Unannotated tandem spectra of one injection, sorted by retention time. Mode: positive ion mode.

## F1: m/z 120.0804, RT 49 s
m/z            intensité %
120.079        100
103.052        31
93.067         30
84.959         24
82.986         13

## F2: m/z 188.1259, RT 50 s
m/z            intensité %
171.106        100
163.958        94
170.117        94
161.059        93
125.968        87
159.971        87
159.105        84
126.969        60
163.976        56
151.036        28
143.121        25

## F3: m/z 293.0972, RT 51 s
m/z            intensité %
293.094        100
160.060        80
132.067        67
160.097        44
114.058        40
276.113        37
291.100        37
253.971        35
224.922        35
259.857        34
233.101        30
233.131        28
86.951         27
228.051        27

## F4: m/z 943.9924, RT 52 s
m/z            intensité %
944.000        100
692.037        68
459.158        66
640.001        65
688.992        60
152.900        58
433.273        58
536.157        58
759.657        58
391.961        56
411.184        56
220.065        55
938.861        55
550.041        53

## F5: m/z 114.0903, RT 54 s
m/z            intensité %
114.089        100
85.078         34
92.053         19
75.945         12
94.030         4

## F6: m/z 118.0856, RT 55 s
m/z            intensité %
118.086        100
102.049        11

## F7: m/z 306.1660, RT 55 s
m/z            intensité %
132.102        100
306.170        66
278.070        55
288.145        45
284.125        28
188.134        25
171.999        25
160.032        24
113.057        23
190.009        22
260.071        22
175.071        21
147.077        21
173.130        21

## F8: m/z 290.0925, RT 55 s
m/z            intensité %
160.064        100
272.173        67
244.090        58
267.998        48
271.207        47
178.029        43
262.100        42
290.097        40
214.090        35
273.122        30
192.916        27
108.856        6

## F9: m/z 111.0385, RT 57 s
m/z            intensité %
87.003         100
99.018         64
100.015        55
100.029        52
105.015        51
74.976         42
88.024         41
96.006         41

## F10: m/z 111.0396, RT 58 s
m/z            intensité %
99.011         100
87.005         66
100.030        62
108.018        60

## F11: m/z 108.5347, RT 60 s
m/z            intensité %
98.511         100
87.003         40
99.987         23

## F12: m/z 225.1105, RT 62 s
m/z            intensité %
209.116        100
141.970        92
159.967        86
149.095        73
182.980        73
158.111        70
189.093        70
97.970         69
201.969        64
157.016        53
130.956        23
223.136        9

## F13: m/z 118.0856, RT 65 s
m/z            intensité %
118.087        100
116.964        52
117.055        41
117.962        27

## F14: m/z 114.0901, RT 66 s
m/z            intensité %
114.090        100
80.053         40
96.957         36

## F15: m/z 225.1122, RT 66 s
m/z            intensité %
225.112        100
113.059        19
121.081        18
184.009        17
141.956        17
189.111        17
160.027        16
184.071        16
180.072        14
143.965        13
191.021        13
182.086        13
115.845        12
209.174        11

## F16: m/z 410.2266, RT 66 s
m/z            intensité %
206.138        100
101.062        24
176.030        19
188.077        19
206.092        17
349.043        17
303.189        16
205.080        16
188.126        14
134.093        14
329.315        11
391.973        9
207.223        6
205.114        6

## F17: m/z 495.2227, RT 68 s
m/z            intensité %
374.152        100
244.086        58
290.095        54
449.219        54
178.042        52
226.079        52
281.107        49
228.123        48
382.044        47
196.049        42
459.018        41
280.111        39
262.097        37
308.106        37

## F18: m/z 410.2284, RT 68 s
m/z            intensité %
206.138        100
207.145        18
206.183        18
170.113        17
327.827        13
96.069         13
309.140        12
376.006        12
188.071        11
148.063        10
188.131        10
368.218        9
207.112        4
362.893        4

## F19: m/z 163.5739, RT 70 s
m/z            intensité %
161.080        100
152.059        91
127.012        90
138.138        88
126.989        78
139.988        75
147.070        70
161.203        24
140.975        22

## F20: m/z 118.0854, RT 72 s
m/z            intensité %
118.086        100
104.546        2

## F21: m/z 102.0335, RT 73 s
m/z            intensité %
90.524         100
99.527         96
88.020         71
100.033        65

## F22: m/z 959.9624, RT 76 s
m/z            intensité %
739.119        100
940.159        98
536.033        94
304.200        91
793.743        89
690.041        83
957.980        79
712.880        74
891.631        74
958.171        66
678.730        64
593.121        58
227.076        55
249.053        55

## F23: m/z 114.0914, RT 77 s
m/z            intensité %
114.090        100
81.015         60

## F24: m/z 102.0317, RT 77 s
m/z            intensité %
88.024         100
79.017         68
97.026         43

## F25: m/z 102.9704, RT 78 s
m/z            intensité %
90.524         100
99.532         73
97.526         46
99.632         18
88.033         6
101.241        4

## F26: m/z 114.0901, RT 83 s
m/z            intensité %
114.092        100

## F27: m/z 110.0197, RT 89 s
m/z            intensité %
87.003         100
98.011         45
99.012         45
110.021        39
97.030         20
100.968        14
98.954         13
88.007         11

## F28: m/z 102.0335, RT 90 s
m/z            intensité %
88.019         100
79.015         48
100.029        37
93.043         15

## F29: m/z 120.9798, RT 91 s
m/z            intensité %
97.024         100
111.039        99
84.957         69
101.113        64
107.985        61
99.999         34

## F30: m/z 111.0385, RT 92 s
m/z            intensité %
99.014         100
88.021         62
96.008         48
97.030         48
97.012         47
86.999         41

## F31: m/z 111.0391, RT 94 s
m/z            intensité %
99.013         100
111.042        37
87.005         32
79.016         32
97.030         32
100.031        32
108.020        32
109.035        29
78.000         26
88.023         25
96.010         24

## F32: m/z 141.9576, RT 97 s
m/z            intensité %
125.100        100
97.061         31
97.100         30
119.955        30
123.086        27
118.012        22

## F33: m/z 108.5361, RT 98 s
m/z            intensité %
96.014         100
90.954         81
98.033         22
98.895         18
102.965        9
106.031        9

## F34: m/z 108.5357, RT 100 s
m/z            intensité %
87.001         100
95.008         70
96.010         33
98.859         19

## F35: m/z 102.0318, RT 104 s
m/z            intensité %
97.030         100
80.018         77
88.024         56
79.012         11

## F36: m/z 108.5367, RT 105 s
m/z            intensité %
98.512         100
87.003         59
97.512         43
88.511         34
87.328         26
87.248         16
87.506         13
99.991         11

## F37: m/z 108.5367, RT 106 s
m/z            intensité %
87.003         100
90.959         96
96.010         96
78.000         87

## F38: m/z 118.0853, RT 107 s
m/z            intensité %
118.085        100
102.057        40

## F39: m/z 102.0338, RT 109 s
m/z            intensité %
88.020         100
79.017         74
81.027         33

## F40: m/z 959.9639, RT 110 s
m/z            intensité %
959.956        100
347.884        43
610.339        40
366.941        35
686.854        26
941.494        26
315.950        25
278.848        23
706.900        23
567.981        22
958.016        22
777.007        22
285.167        21
691.911        20

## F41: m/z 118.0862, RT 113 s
m/z            intensité %
118.085        100
99.949         20

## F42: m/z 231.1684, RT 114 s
m/z            intensité %
121.100        100
119.094        86
130.090        83
87.097         82
203.182        80
139.037        74
195.065        72
194.843        71
218.949        63
131.079        56
167.035        56
182.919        55
213.109        55
212.945        50

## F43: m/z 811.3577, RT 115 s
m/z            intensité %
811.363        100
666.306        28
601.282        27
703.890        27
508.252        26
382.175        24
475.119        23
490.243        23
553.010        22
536.248        22
211.128        20
377.148        19
370.135        19
195.065        18

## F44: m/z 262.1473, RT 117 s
m/z            intensité %
199.103        100
203.055        98
184.130        95
167.130        88
210.155        79
128.943        76
161.021        76
223.095        76
168.069        72
207.094        64
168.139        62
227.127        28

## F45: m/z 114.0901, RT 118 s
m/z            intensité %
114.090        100
96.082         47

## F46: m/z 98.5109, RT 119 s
m/z            intensité %
90.528         100
98.510         75

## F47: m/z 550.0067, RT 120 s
m/z            intensité %
526.994        100
399.041        49
183.107        46
229.043        46
427.088        41
506.140        41
299.145        40
535.104        39
402.037        38
442.006        37
225.118        35
337.069        34
268.157        33
379.096        33

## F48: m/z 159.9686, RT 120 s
m/z            intensité %
159.968        100
97.974         43
113.963        31
125.999        21
131.968        21
141.954        10
141.086        8
111.962        7

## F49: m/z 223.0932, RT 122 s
m/z            intensité %
223.091        100
210.144        47
141.076        39
177.984        33
205.105        33
159.968        33
207.100        30
131.972        28
200.981        28
205.083        26
141.956        22
129.998        20
194.011        19
212.198        12

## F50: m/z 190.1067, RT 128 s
m/z            intensité %
144.103        100
190.110        85
145.103        39
125.983        31
167.966        28
130.122        25
168.973        20
173.119        18
97.098         16
145.951        6
145.181        6
145.898        3
95.987         3

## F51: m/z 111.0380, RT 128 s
m/z            intensité %
79.020         100
99.013         64
87.001         59
106.015        55
109.037        55
91.026         49
101.030        48
88.026         46

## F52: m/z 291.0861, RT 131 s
m/z            intensité %
139.039        100
207.062        36
161.058        34
291.090        31
138.887        21
217.067        21
140.068        20
121.041        20
160.059        20
239.128        19
276.258        19
147.046        18
166.055        16
289.065        16

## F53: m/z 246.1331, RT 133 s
m/z            intensité %
132.028        100
246.129        71
105.073        38
209.131        38
167.107        37
153.090        35
169.078        34
193.093        33
209.154        33
195.106        29
227.088        29
139.107        28
182.954        28
155.012        24

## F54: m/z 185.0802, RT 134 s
m/z            intensité %
185.077        100
154.064        53
132.855        49
125.062        48
175.037        38
151.075        36
151.038        35
142.979        34
155.035        33
167.110        31
142.091        29
161.964        29
167.073        29
109.068        27

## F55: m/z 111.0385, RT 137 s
m/z            intensité %
87.005         100
96.010         61
88.021         47
101.909        42
99.014         41
90.941         13

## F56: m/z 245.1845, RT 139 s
m/z            intensité %
86.095         100
229.142        64
128.067        53
146.066        50
134.963        43
193.119        39
133.101        37
153.093        36
120.074        32
199.179        32
132.032        30
218.928        28
207.914        27
99.041         25

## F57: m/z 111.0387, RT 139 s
m/z            intensité %
99.016         100
97.030         85
92.116         11

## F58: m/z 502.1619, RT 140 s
m/z            intensité %
502.160        100
357.081        28
433.203        26
500.281        26
136.066        25
261.101        25
494.239        25
157.083        24
152.063        24
426.169        24
104.073        23
307.133        23
227.044        22
243.153        22

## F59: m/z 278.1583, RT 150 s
m/z            intensité %
243.123        100
187.092        43
225.142        27
140.831        26
223.137        23
123.079        23
187.828        22
244.119        21
269.151        21
149.029        20
262.140        20
221.089        19
114.110        18
234.165        18

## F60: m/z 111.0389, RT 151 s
m/z            intensité %
99.013         100
105.006        47
88.020         41
96.010         39
87.003         37
89.923         14

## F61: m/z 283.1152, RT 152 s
m/z            intensité %
283.117        100
122.071        20
93.067         17
97.100         17
133.062        16
265.132        16
254.105        15
259.059        14
105.065        13
239.156        13
220.095        12
241.016        12
86.093         11
227.038        11

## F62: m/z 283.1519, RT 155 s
m/z            intensité %
283.151        100
265.143        34
248.252        33
123.115        32
260.090        30
206.129        27
127.036        26
182.991        25
251.084        24
183.099        23
133.098        22
154.115        22
247.125        22
225.107        22

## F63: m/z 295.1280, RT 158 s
m/z            intensité %
295.126        100
132.067        25
151.055        24
147.063        22
277.113        21
186.062        20
85.028         18
115.057        18
133.098        18
262.945        18
281.083        18
225.116        17
130.102        16
279.164        15

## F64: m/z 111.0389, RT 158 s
m/z            intensité %
79.014         100
96.008         87
90.010         85
99.010         60
108.946        27

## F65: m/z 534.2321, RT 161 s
m/z            intensité %
271.095        100
137.060        41
169.068        34
162.075        33
242.794        28
241.078        28
272.094        27
531.193        24
179.074        24
203.061        24
285.118        23
319.178        23
532.063        23
213.105        22

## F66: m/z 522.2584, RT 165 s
m/z            intensité %
522.255        100
520.712        12
386.466        11
488.287        11
244.140        11
498.498        11
268.122        10
271.112        10
174.065        10
223.056        10
136.076        9
181.042        9
309.133        9
411.176        9

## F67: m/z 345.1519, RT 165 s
m/z            intensité %
345.154        100
165.050        15
147.051        14
193.045        14
155.111        13
304.082        13
194.058        13
303.050        13
321.983        13
240.109        13
329.135        13
86.091         12
183.099        12
245.017        12

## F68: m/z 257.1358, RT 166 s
m/z            intensité %
179.004        100
99.105         92
195.073        80
222.155        80
197.076        73
145.049        72
240.134        72
223.146        71
244.090        69
217.070        68
239.119        67
123.077        65
136.117        61
131.083        59

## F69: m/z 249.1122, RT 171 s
m/z            intensité %
159.083        100
149.095        95
203.074        95
188.082        91
184.987        88
235.139        86
194.089        83
196.105        71
117.087        68
144.882        68
145.117        64
189.163        64
195.112        64
231.084        61

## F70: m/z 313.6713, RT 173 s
m/z            intensité %
291.133        100
133.080        88
208.109        76
305.165        71
99.044         63
259.123        49
113.074        48
261.130        47
283.134        45
183.074        41
210.075        40
251.100        40
173.080        39
129.057        39

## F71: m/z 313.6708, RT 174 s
m/z            intensité %
279.141        100
208.093        87
133.087        81
305.156        78
295.162        77
89.059         76
240.085        63
208.117        60
211.070        58
230.104        55
273.161        55
177.110        54
125.035        53
192.070        53

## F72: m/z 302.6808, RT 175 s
m/z            intensité %
175.090        100
133.083        95
294.168        83
219.122        78
301.160        55
189.141        52
163.102        48
151.096        46
197.112        43
267.175        43
99.041         42
181.085        42
241.135        42
279.061        42

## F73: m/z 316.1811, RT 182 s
m/z            intensité %
307.169        100
144.074        78
297.181        67
89.059         65
149.061        62
293.152        52
166.091        49
133.083        48
210.107        47
219.118        47
175.100        46
232.116        46
262.127        44
133.066        44

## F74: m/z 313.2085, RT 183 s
m/z            intensité %
199.125        100
80.057         67
296.186        67
196.085        66
92.087         58
221.128        57
296.678        57
179.111        57
155.097        56
243.154        56
89.058         54
232.022        53
177.968        52
255.066        52

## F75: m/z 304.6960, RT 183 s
m/z            intensité %
133.085        100
177.115        74
296.177        71
297.697        69
137.056        64
98.130         60
190.036        59
282.103        57
209.966        55
244.087        54
143.000        50
158.995        50
274.178        50
291.093        49

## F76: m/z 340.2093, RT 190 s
m/z            intensité %
89.059         100
133.085        80
102.067        41
177.111        34
199.127        32
338.124        32
169.081        26
221.138        24
210.153        23
124.083        21
119.049        20
323.177        20
83.992         19
181.048        18

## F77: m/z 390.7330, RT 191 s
m/z            intensité %
133.085        100
89.059         85
382.219        48
219.118        44
263.148        36
197.108        33
241.135        33
382.721        33
307.177        25
122.067        22
177.111        22
155.067        19
87.042         19
111.044        18

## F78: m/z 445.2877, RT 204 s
m/z            intensité %
436.774        100
133.087        65
428.255        63
177.110        63
89.059         55
233.080        54
243.145        41
371.223        32
437.274        29
426.252        24
287.178        23
254.146        22
435.241        20
395.231        19

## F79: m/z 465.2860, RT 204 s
m/z            intensité %
89.060         100
448.254        80
458.786        65
177.110        65
456.773        55
133.087        38
241.133        37
437.729        35
338.198        35
117.096        34
348.252        34
243.113        32
390.730        32
459.250        32

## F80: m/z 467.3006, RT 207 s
m/z            intensité %
133.086        100
177.111        63
243.155        62
450.272        59
89.058         42
221.136        41
199.124        34
465.250        32
459.269        30
458.778        30
242.148        26
178.116        25
457.762        25
177.078        24

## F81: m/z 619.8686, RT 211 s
m/z            intensité %
133.085        100
89.060         93
177.111        81
612.363        57
611.851        56
151.097        51
589.335        42
87.046         31
602.366        31
199.095        30
619.873        30
283.179        29
612.311        28
243.120        27

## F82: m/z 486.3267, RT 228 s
m/z            intensité %
486.326        100
269.184        59
403.154        55
314.183        53
467.241        52
453.316        52
181.088        49
235.161        48
146.093        47
430.147        47
104.057        45
280.191        45
460.135        45
147.101        44

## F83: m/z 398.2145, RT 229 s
m/z            intensité %
398.214        100
127.111        46
266.095        43
351.126        40
220.145        38
99.039         35
209.131        35
125.086        34
126.095        33
384.196        33
175.129        31
182.103        31
109.099        30
171.109        30

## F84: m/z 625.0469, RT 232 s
m/z            intensité %
177.113        100
133.085        99
89.060         54
177.093        41
175.105        39
184.066        39
187.105        39
241.007        39
319.125        39
612.031        39
221.138        38
282.085        38
283.172        38
296.189        38

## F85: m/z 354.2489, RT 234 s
m/z            intensité %
354.250        100
103.075        55
147.100        33
191.126        28
188.022        20
102.921        20
305.096        18
119.083        17
352.217        17
336.194        16
248.093        16
148.104        15
159.120        15
221.134        15

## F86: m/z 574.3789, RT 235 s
m/z            intensité %
574.379        100
96.088         54
121.100        53
153.053        43
209.974        41
342.239        40
493.184        40
134.098        40
215.110        40
546.811        40
179.113        37
209.087        37
307.085        37
463.133        37

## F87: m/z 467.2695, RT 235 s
m/z            intensité %
467.270        100
465.256        69
139.049        65
89.058         35
140.051        35
155.072        32
254.146        32
371.119        31
401.042        31
133.080        30
239.088        29
225.125        27
436.769        27
165.088        27

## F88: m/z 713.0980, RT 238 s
m/z            intensité %
133.083        100
89.059         53
131.072        43
177.114        41
652.272        35
167.074        34
520.342        33
664.698        32
547.338        31
707.405        30
681.122        29
221.152        28
352.223        27
385.151        27

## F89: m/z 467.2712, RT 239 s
m/z            intensité %
467.274        100
173.157        44
465.286        44
312.167        42
465.255        40
265.146        40
117.057        38
187.113        38
183.105        36
449.258        35
140.070        34
449.280        34
211.134        32
171.127        31

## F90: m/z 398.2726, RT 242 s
m/z            intensité %
383.239        100
163.072        56
380.236        54
187.132        50
311.073        50
173.101        48
383.144        44
143.081        43
205.080        42
142.089        41
365.226        41
213.127        40
345.239        40
255.136        40

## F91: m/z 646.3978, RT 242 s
m/z            intensité %
646.401        100
133.085        77
215.126        74
177.110        49
187.113        45
125.098        40
333.082        40
271.096        38
105.055        37
114.074        37
399.050        37
241.136        37
459.253        37
223.089        36

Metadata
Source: Homo sapiens
Mass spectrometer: maXis
This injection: treatment: personal products resumed; clinical group: healthy; material: skin swab, Face; method: C18 positive ESI, maXis Q-TOF; time: week 9
Data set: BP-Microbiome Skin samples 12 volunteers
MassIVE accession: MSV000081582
